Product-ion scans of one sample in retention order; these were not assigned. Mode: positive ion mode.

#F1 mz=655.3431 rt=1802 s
{117.009   25; 189.030   7; 245.092   13; 246.096   11; 324.179   9; 325.182   8; 353.186   18; 354.189   26; 355.192   24; 384.200   13; 385.203   15; 391.105   17; 392.109   27; 393.111   22; 402.210   9; 403.213   8; 418.160   10; 419.165   9; 447.167   21; 448.171   54; 449.173   60; 655.339   100}

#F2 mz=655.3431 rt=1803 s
{324.258   2; 354.161   6; 355.199   7; 371.221   3; 383.226   2; 384.265   4; 385.222   3; 391.110   11; 392.153   17; 393.075   15; 402.184   3; 403.214   3; 418.219   3; 419.319   3; 447.192   37; 448.191   84; 449.161   100; 450.120   3; 599.364   5; 625.357   3; 637.574   5; 638.505   6}

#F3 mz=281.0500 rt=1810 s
{104.992   1; 123.117   1; 161.081   1; 179.092   2; 221.139   3; 265.019   12; 266.998   3; 281.050   100}

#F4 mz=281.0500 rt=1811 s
{121.159   2; 123.117   5; 125.082   2; 137.048   3; 161.156   2; 165.097   3; 168.160   2; 170.058   3; 179.098   4; 193.166   2; 197.240   4; 207.216   4; 217.202   5; 221.100   14; 223.065   8; 225.081   3; 235.269   9; 236.187   5; 245.233   18; 253.184   3; 263.181   100; 264.236   4}

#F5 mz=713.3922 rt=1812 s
{337.167   11; 381.312   14; 403.249   13; 422.083   14; 469.454   11; 518.964   11; 526.766   12; 528.550   12; 569.429   12; 572.415   18; 614.982   14; 615.590   39; 630.808   12; 653.170   27; 654.431   60; 655.410   100; 667.974   14; 668.662   23; 672.930   23; 694.783   15; 695.645   88; 696.525   15}

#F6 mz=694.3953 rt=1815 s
{184.055   7; 496.246   7; 498.287   7; 505.548   7; 507.445   7; 509.460   28; 536.469   6; 550.430   11; 551.599   38; 563.677   7; 595.597   9; 613.610   7; 621.360   100; 631.363   13; 634.772   7; 635.821   12; 636.475   8; 638.576   7; 649.491   14; 675.669   10; 676.618   35; 677.621   23}

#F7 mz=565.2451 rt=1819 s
{215.126   4; 241.186   3; 243.208   2; 271.208   10; 279.109   6; 335.169   17; 377.121   1; 453.163   7; 509.241   100; 510.176   2}

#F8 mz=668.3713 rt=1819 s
{223.051   11; 224.054   5; 225.055   4; 271.204   3; 272.208   4; 279.115   7; 280.118   10; 281.121   4; 336.179   4; 399.067   3; 433.155   3; 434.156   15; 435.158   14; 454.124   12; 455.127   12; 509.193   3; 510.185   20; 511.191   34; 567.253   5; 572.378   3; 622.310   12; 623.313   100}

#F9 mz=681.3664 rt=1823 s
{262.325   5; 273.279   4; 411.354   6; 425.293   5; 440.279   4; 496.522   5; 500.594   11; 532.479   6; 565.623   5; 566.494   6; 599.737   7; 607.368   7; 619.868   4; 621.300   55; 622.329   100; 625.347   8; 635.468   6; 639.410   8; 644.686   7; 662.653   6; 663.431   15; 664.511   5}

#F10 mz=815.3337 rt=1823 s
{116.968   39; 124.999   1; 134.978   2; 184.072   49; 185.076   2; 195.035   100; 207.997   2; 470.184   1; 602.741   1; 630.549   2; 685.227   3}

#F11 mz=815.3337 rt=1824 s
{184.090   14; 185.170   1; 195.000   100; 195.799   2; 629.008   4; 629.658   38; 630.640   43; 631.684   2; 634.458   3; 635.582   2; 674.634   3; 675.573   1; 685.470   1; 716.661   2; 727.633   1; 756.807   1; 770.427   3; 771.518   7; 796.717   8; 797.665   7}

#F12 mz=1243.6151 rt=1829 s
{374.188   4; 411.174   13; 510.349   9; 553.970   3; 565.381   6; 567.273   2; 599.743   5; 621.335   44; 622.351   100; 623.369   90; 766.096   5; 809.718   4; 927.697   4; 957.619   7; 1076.437   5; 1105.040   5; 1180.876   8; 1207.476   7}

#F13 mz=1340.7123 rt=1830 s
{367.011   7; 385.878   4; 603.345   7; 607.358   5; 652.234   5; 660.224   10; 677.420   3; 693.650   1; 704.453   2; 719.281   82; 720.361   100; 721.796   2; 859.444   2; 1014.162   10; 1033.986   5; 1055.356   5; 1076.061   2; 1280.802   7; 1296.672   6}

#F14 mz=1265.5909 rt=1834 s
{643.326   60; 644.336   100; 645.324   60; 646.320   2}

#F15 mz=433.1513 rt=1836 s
{147.106   1; 159.076   2; 187.082   1; 215.136   7; 223.057   7; 226.981   1; 245.022   12; 271.279   1; 279.113   21; 321.046   28; 321.786   1; 322.925   2; 335.203   3; 377.109   100; 377.712   7}

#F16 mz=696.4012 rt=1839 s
{311.284   5; 386.183   4; 474.198   5; 511.427   35; 553.559   6; 569.013   5; 587.433   5; 598.628   7; 616.567   5; 620.540   6; 621.412   100; 622.427   13; 623.431   30; 633.628   11; 639.339   5; 640.410   8; 651.494   8; 652.476   8; 654.397   9; 662.582   5; 678.550   49; 679.450   12}

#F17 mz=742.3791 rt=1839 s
{139.883   7; 170.830   7; 184.072   51; 219.175   8; 236.888   6; 260.040   6; 289.051   7; 368.020   7; 369.180   12; 503.341   5; 509.176   10; 543.187   39; 599.249   100; 603.953   6; 631.558   6; 644.535   8; 655.311   93; 684.233   25}

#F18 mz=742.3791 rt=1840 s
{364.212   2; 557.357   2; 599.563   2; 601.577   8; 643.516   2; 644.600   8; 655.394   9; 660.464   2; 682.260   4; 683.504   9; 684.416   4; 685.241   4; 686.434   4; 687.607   1; 696.744   8; 697.389   100; 698.188   3; 701.001   2; 723.935   3; 724.690   11; 725.640   3; 742.390   10}

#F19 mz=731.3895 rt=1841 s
{183.993   95; 184.996   14; 446.331   6; 471.372   8; 481.293   70; 546.392   17; 564.331   6; 590.592   23; 601.538   11; 633.619   100; 643.375   6; 646.282   18; 671.651   6; 675.535   7; 686.534   11; 689.355   14; 695.454   7; 699.567   8; 701.906   12; 708.211   6; 713.462   49; 714.530   9}

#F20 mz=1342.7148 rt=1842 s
{488.574   11; 580.222   20; 651.464   11; 659.335   26; 676.209   16; 706.054   47; 720.413   83; 721.288   77; 722.496   100; 846.578   18; 910.426   13; 956.396   23; 1038.609   11; 1054.371   11; 1086.224   23; 1150.050   20; 1182.208   17; 1282.297   28; 1285.713   10; 1306.503   12; 1313.222   18; 1324.665   58}

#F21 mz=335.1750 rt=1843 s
{159.043   2; 193.004   4; 197.130   2; 205.047   4; 213.115   6; 215.087   9; 222.998   20; 231.162   2; 243.130   42; 243.837   2; 249.063   2; 253.273   2; 255.241   2; 269.210   2; 271.164   37; 277.132   10; 278.197   1; 279.104   100; 281.044   5; 283.110   1; 305.159   4; 317.217   4}

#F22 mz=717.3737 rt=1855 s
{184.116   6; 211.119   3; 400.289   4; 417.306   4; 421.349   3; 433.427   4; 529.504   4; 532.481   7; 556.485   5; 576.609   6; 608.496   7; 619.636   100; 630.530   4; 639.872   4; 654.034   5; 657.615   12; 658.475   4; 659.515   13; 661.262   5; 672.552   9; 699.417   38; 700.567   18}

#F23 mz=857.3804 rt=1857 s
{164.957   5; 184.072   26; 197.867   5; 262.921   5; 264.096   6; 305.979   7; 369.182   17; 416.928   5; 455.194   7; 466.240   6; 473.193   5; 473.234   4; 503.183   12; 520.280   7; 523.174   5; 745.361   18; 770.473   100; 774.262   5; 801.421   28}

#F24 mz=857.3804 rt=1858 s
{184.090   4; 478.707   5; 503.329   13; 521.020   6; 572.799   4; 597.553   7; 654.530   6; 671.734   4; 672.587   52; 758.784   8; 769.529   32; 770.517   100; 772.621   6; 776.691   6; 797.575   7; 798.539   10; 799.526   5; 801.479   64; 821.541   9; 825.737   4; 839.469   36; 842.802   5}

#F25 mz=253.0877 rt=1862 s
{59.079   29; 111.083   4; 123.130   3; 125.055   4; 139.030   4; 141.102   7; 153.115   3; 169.042   9; 175.120   9; 177.136   6; 179.117   7; 181.179   3; 193.099   18; 194.998   68; 195.871   8; 197.158   13; 207.216   9; 210.992   75; 217.212   29; 225.166   5; 235.131   100; 236.099   7}

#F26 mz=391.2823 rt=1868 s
{113.086   31; 141.140   1; 148.963   100; 167.002   21; 233.045   3; 261.048   20; 279.117   88; 279.815   2; 289.179   1; 333.317   1; 373.299   6}

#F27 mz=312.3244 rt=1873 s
{123.124   9; 138.173   6; 166.146   7; 183.112   7; 224.167   7; 238.120   8; 239.128   7; 252.253   16; 253.141   15; 254.156   7; 256.203   6; 259.095   6; 266.139   6; 267.224   57; 268.008   14; 270.049   23; 276.125   36; 277.319   11; 280.275   9; 284.321   22; 294.283   100; 295.183   36}

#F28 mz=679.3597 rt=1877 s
{164.105   5; 184.011   14; 494.562   20; 533.549   7; 546.233   10; 549.489   11; 581.679   6; 592.495   7; 605.598   10; 615.732   8; 616.747   10; 618.845   7; 619.494   10; 620.383   6; 621.444   12; 622.481   7; 633.507   7; 634.618   6; 637.356   12; 660.817   30; 661.572   100; 662.563   24}

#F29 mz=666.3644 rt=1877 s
{159.080   1; 213.162   1; 215.142   3; 223.050   4; 243.172   1; 271.204   7; 279.113   9; 335.175   9; 433.152   7; 453.120   10; 509.182   41; 565.245   12; 621.307   100}

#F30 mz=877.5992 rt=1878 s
{163.111   10; 184.072   2; 207.173   2; 219.173   100; 252.132   1; 262.118   1; 280.125   2; 318.182   1; 336.190   68; 346.172   3; 364.185   26; 386.173   1; 396.212   3; 442.230   2; 470.226   7; 498.294   10; 554.355   9; 576.267   2; 660.397   3; 716.468   2; 772.522   1; 877.605   2}

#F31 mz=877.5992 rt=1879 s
{219.122   30; 336.171   7; 364.146   32; 396.151   39; 470.202   62; 498.400   4; 502.304   3; 526.340   10; 554.479   5; 558.332   25; 576.237   100; 604.391   4; 614.342   9; 631.639   4; 632.351   41; 660.500   7; 688.348   26; 716.538   4; 720.437   5; 772.572   17; 776.529   6; 859.580   4}

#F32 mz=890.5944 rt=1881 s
{363.257   26; 385.258   10; 387.283   11; 510.240   8; 552.527   12; 553.533   14; 606.326   22; 608.086   11; 683.766   11; 687.778   14; 705.725   100; 713.598   9; 718.650   12; 762.216   11; 769.083   18; 770.620   10; 771.548   17; 803.709   52; 827.620   13; 832.643   10; 872.493   32; 873.616   17}

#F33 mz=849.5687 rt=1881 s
{163.111   19; 184.072   5; 207.173   1; 219.173   100; 280.128   2; 336.190   53; 346.173   4; 364.185   30; 396.212   5; 442.230   3; 443.391   1; 470.226   13; 492.202   1; 498.294   9; 512.707   1; 548.275   2; 554.358   6; 576.263   3; 604.336   1; 635.469   1; 660.397   6}

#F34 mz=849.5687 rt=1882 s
{219.116   27; 364.205   16; 396.220   41; 470.236   49; 526.285   9; 558.227   100; 558.935   3; 575.635   5; 576.327   94; 577.264   4; 613.090   4; 614.325   62; 631.518   6; 632.345   54; 688.393   26; 719.847   4; 720.455   20; 762.605   3; 772.593   3; 776.405   72; 831.692   16; 832.625   49}

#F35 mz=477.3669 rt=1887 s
{96.875   46; 96.933   47; 109.101   100; 137.096   51; 278.727   51; 477.360   54}

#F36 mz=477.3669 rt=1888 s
{195.022   4; 265.309   7; 323.246   4; 364.392   5; 370.188   12; 399.462   6; 403.331   6; 414.240   4; 415.401   5; 416.763   6; 417.413   12; 419.453   7; 421.215   7; 433.332   6; 434.859   5; 441.411   12; 444.110   7; 445.363   6; 449.679   4; 459.327   100; 460.273   72; 468.695   8}

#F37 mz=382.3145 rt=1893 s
{103.071   100; 170.086   2; 175.074   48; 189.100   2; 222.171   2; 248.297   2; 251.190   2; 277.193   3; 294.267   2; 306.166   3; 308.245   2; 319.310   2; 322.212   7; 323.386   4; 324.402   3; 337.204   22; 340.186   2; 341.171   3; 347.336   6; 354.107   3; 364.255   39; 365.217   18}

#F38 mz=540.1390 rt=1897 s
{164.044   3; 283.199   5; 285.093   6; 299.231   3; 327.273   3; 435.378   14; 459.434   4; 464.558   4; 466.342   3; 477.480   29; 478.360   4; 480.466   5; 481.689   4; 482.391   7; 494.413   9; 495.357   35; 505.422   4; 507.181   27; 521.696   17; 522.519   22; 523.263   100; 531.809   9}

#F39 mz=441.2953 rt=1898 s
{123.039   17; 128.990   20; 269.232   71; 283.272   100; 287.307   15; 293.102   14; 301.225   38; 315.193   60; 323.261   16; 367.108   25; 381.355   43; 383.173   37; 384.323   24; 385.334   61; 395.270   27; 396.331   60; 399.914   19; 405.456   29; 422.689   26; 423.405   96; 424.317   50; 432.867   14}

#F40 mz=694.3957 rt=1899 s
{100.111   10; 181.969   6; 184.072   100; 281.154   6; 283.306   6; 320.867   5; 332.362   5; 352.400   6; 373.138   5; 392.660   6; 410.836   5; 526.012   6; 556.778   6; 603.680   5; 604.985   7; 692.346   6}

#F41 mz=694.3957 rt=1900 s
{184.111   38; 407.439   20; 509.423   36; 551.688   32; 553.491   12; 570.696   15; 577.526   24; 595.423   12; 609.427   15; 613.514   23; 617.565   15; 621.403   16; 631.581   56; 634.601   41; 638.461   18; 648.998   18; 649.690   52; 652.549   14; 664.940   13; 675.839   15; 676.668   100; 677.577   24}

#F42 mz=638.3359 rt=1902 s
{100.112   2; 109.101   2; 147.115   1; 184.072   3; 240.054   1; 311.291   2; 337.021   5; 338.026   2; 367.663   1; 393.085   11; 394.087   9; 415.035   2; 469.115   2; 470.115   2; 525.178   12; 526.180   34; 581.240   16; 582.242   100}

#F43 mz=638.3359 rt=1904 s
{431.013   3; 453.440   2; 526.248   4; 532.805   1; 533.468   2; 557.592   1; 575.443   4; 578.352   1; 580.536   2; 581.306   19; 582.249   100; 583.269   4; 592.743   1; 593.594   6; 594.561   1; 619.545   1; 620.472   5; 621.345   19}

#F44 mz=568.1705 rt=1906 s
{225.105   3; 281.069   3; 283.113   3; 299.201   4; 300.046   2; 300.974   3; 341.308   3; 431.522   2; 463.311   4; 481.338   3; 487.536   3; 505.396   18; 506.995   3; 508.321   5; 522.093   6; 523.263   100; 524.430   2; 532.476   3; 533.542   4; 549.654   3; 550.464   14; 551.572   11}

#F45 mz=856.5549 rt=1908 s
{115.140   3; 170.965   3; 184.072   54; 207.996   5; 212.881   3; 305.979   15; 325.897   3; 343.187   3; 445.122   3; 465.236   6; 481.384   3; 485.202   12; 520.271   3; 551.130   3; 633.602   4; 769.471   100}

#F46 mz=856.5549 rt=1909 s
{184.064   2; 283.055   2; 306.042   5; 338.217   2; 465.351   3; 545.637   2; 572.256   3; 574.430   1; 600.075   1; 653.569   3; 671.525   75; 672.208   3; 673.100   2; 715.627   3; 758.551   3; 769.540   100; 770.705   6; 797.635   6; 806.769   2; 811.579   3; 820.510   1; 838.740   11}

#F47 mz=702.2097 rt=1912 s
{223.063   14; 281.091   16; 314.965   6; 339.275   7; 348.118   8; 355.210   30; 364.415   6; 371.056   54; 429.168   71; 445.089   100; 463.177   7; 509.377   6; 519.234   7; 604.613   7; 622.464   6; 640.454   6; 651.216   14; 665.704   6; 667.102   83; 683.805   20; 684.675   29; 685.543   16}

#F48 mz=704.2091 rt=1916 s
{183.991   53; 223.762   9; 355.179   11; 356.124   12; 357.159   17; 371.157   30; 372.151   19; 373.077   33; 429.157   24; 430.176   16; 431.102   47; 445.293   20; 446.248   20; 447.120   53; 519.545   10; 521.302   13; 563.462   14; 606.425   11; 669.133   100; 685.672   19; 686.599   33; 687.476   10}

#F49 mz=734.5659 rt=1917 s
{184.040   100; 184.895   5; 283.096   2; 299.139   2; 356.170   3; 357.114   6; 358.155   3; 371.174   2; 372.180   4; 373.184   9; 374.152   4; 375.195   4; 430.213   5; 431.120   17; 432.141   8; 433.120   11; 446.347   4; 447.163   11; 448.161   8; 449.215   14; 671.193   16; 716.541   4}

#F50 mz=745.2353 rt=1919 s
{173.056   26; 184.066   99; 260.135   29; 356.167   23; 360.144   37; 372.083   29; 447.415   61; 463.275   25; 472.416   19; 503.427   20; 521.570   26; 599.516   18; 629.464   22; 639.292   18; 647.658   51; 660.303   29; 661.848   32; 685.636   100; 709.628   30; 727.043   80; 727.707   66; 728.659   44}

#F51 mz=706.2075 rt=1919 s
{183.977   100; 283.103   8; 343.059   7; 357.192   6; 372.209   9; 373.083   12; 375.228   7; 429.161   7; 431.187   11; 432.250   6; 433.258   11; 447.119   19; 448.066   20; 449.149   19; 521.485   7; 522.481   6; 645.569   7; 646.539   12; 661.585   9; 671.195   66; 687.717   8; 688.619   16}

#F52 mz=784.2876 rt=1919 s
{95.086   1; 99.953   1; 100.112   25; 119.085   1; 120.965   2; 124.999   3; 131.086   1; 146.981   3; 147.116   1; 166.889   1; 184.072   100; 185.076   8; 186.076   2; 207.997   15; 266.283   2; 331.396   1; 421.294   2; 485.227   1; 572.919   1; 577.519   4; 599.499   2; 741.801   1}

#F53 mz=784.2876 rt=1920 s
{183.991   74; 185.092   11; 207.984   22; 329.285   15; 364.322   38; 421.328   100; 577.570   8; 599.567   98; 642.653   10; 643.609   78; 686.068   14; 686.764   14; 721.126   11; 724.521   50; 725.579   42; 726.671   14; 740.682   8; 741.633   11; 748.530   12; 753.981   12; 766.487   95; 767.582   18}

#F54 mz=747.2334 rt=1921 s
{184.063   100; 185.136   5; 356.205   4; 371.251   8; 463.376   12; 489.404   4; 559.539   9; 606.471   4; 617.587   5; 648.576   4; 649.597   17; 659.105   5; 662.838   5; 673.713   4; 679.390   5; 685.627   4; 687.644   7; 688.604   4; 711.164   7; 729.001   22; 729.774   30; 730.627   9}

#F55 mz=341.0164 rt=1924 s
{97.115   3; 137.039   3; 151.156   3; 171.165   4; 179.194   3; 209.152   3; 241.153   3; 242.272   5; 253.222   3; 267.278   5; 280.347   3; 281.291   14; 283.234   7; 295.159   6; 296.224   3; 298.350   3; 299.207   7; 305.271   42; 306.224   6; 323.300   100; 325.110   40; 326.064   13}

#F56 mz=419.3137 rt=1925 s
{85.121   19; 113.051   11; 127.094   60; 141.039   14; 148.981   6; 167.086   1; 261.015   17; 275.050   100; 279.209   5; 289.067   18; 293.125   20; 307.164   5; 401.359   2}

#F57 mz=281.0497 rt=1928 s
{179.092   1; 221.139   1; 254.962   1; 265.018   13; 266.998   3; 281.050   100}

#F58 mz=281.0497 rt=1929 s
{111.060   4; 123.113   6; 139.095   4; 147.134   4; 150.983   8; 153.133   8; 155.136   5; 165.092   4; 167.134   4; 169.093   5; 179.216   7; 183.007   5; 207.196   8; 221.193   10; 223.113   11; 224.055   4; 235.190   15; 239.090   11; 245.212   28; 253.160   10; 263.251   100; 264.191   10}

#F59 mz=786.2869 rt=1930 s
{184.037   67; 208.090   5; 366.424   6; 421.318   12; 423.328   11; 505.357   6; 568.484   6; 600.720   14; 601.576   100; 644.585   12; 645.684   19; 661.481   6; 662.540   7; 688.569   10; 699.406   8; 726.459   12; 727.600   20; 750.747   9; 767.706   20; 768.574   31; 769.498   7; 774.889   6}

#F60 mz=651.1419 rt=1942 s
{184.042   25; 263.207   30; 267.098   18; 341.265   67; 447.052   20; 519.395   25; 521.370   17; 525.533   20; 577.480   20; 581.554   34; 587.617   18; 588.525   19; 591.389   36; 595.365   69; 605.545   54; 606.698   28; 615.546   29; 629.118   19; 632.625   62; 633.491   100; 634.677   43; 644.510   20}

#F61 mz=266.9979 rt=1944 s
{109.124   3; 123.102   7; 125.133   3; 155.118   6; 169.137   15; 185.114   3; 191.238   3; 193.046   6; 203.149   4; 205.169   3; 206.983   6; 209.158   11; 211.097   15; 221.171   7; 223.248   4; 224.131   3; 225.078   6; 231.249   12; 235.231   3; 248.151   4; 249.163   100; 250.008   8}

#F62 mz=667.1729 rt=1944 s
{141.868   2; 144.039   2; 184.072   7; 271.206   4; 279.113   6; 281.294   3; 302.066   3; 309.309   2; 317.962   3; 335.173   6; 336.178   4; 433.159   4; 438.914   3; 454.122   4; 465.880   3; 509.184   11; 510.185   26; 566.247   10; 601.490   3; 621.304   7; 622.310   100; 638.011   2}

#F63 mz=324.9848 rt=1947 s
{113.147   4; 151.135   9; 166.959   4; 177.190   6; 179.182   5; 207.220   4; 208.757   7; 235.128   5; 251.231   5; 253.292   5; 261.270   5; 264.253   7; 265.303   13; 267.291   7; 268.308   9; 279.261   10; 281.155   9; 283.231   5; 289.331   15; 306.340   22; 307.310   100; 308.240   9}

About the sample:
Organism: Mus musculus
Instrument: LTQ Orbitrap Velos Pro
Study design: Lipidomics of mouse lung after infection with wild-type or mutant H7N9 influenza virus, compared with mock inoculation. Lungs were collected at 1, 2, 4 and 7 days after infection with about 5 biological replicates per group.
Time: 7 days
Material: lung
Treatment: mock inoculation (PBS)
Method: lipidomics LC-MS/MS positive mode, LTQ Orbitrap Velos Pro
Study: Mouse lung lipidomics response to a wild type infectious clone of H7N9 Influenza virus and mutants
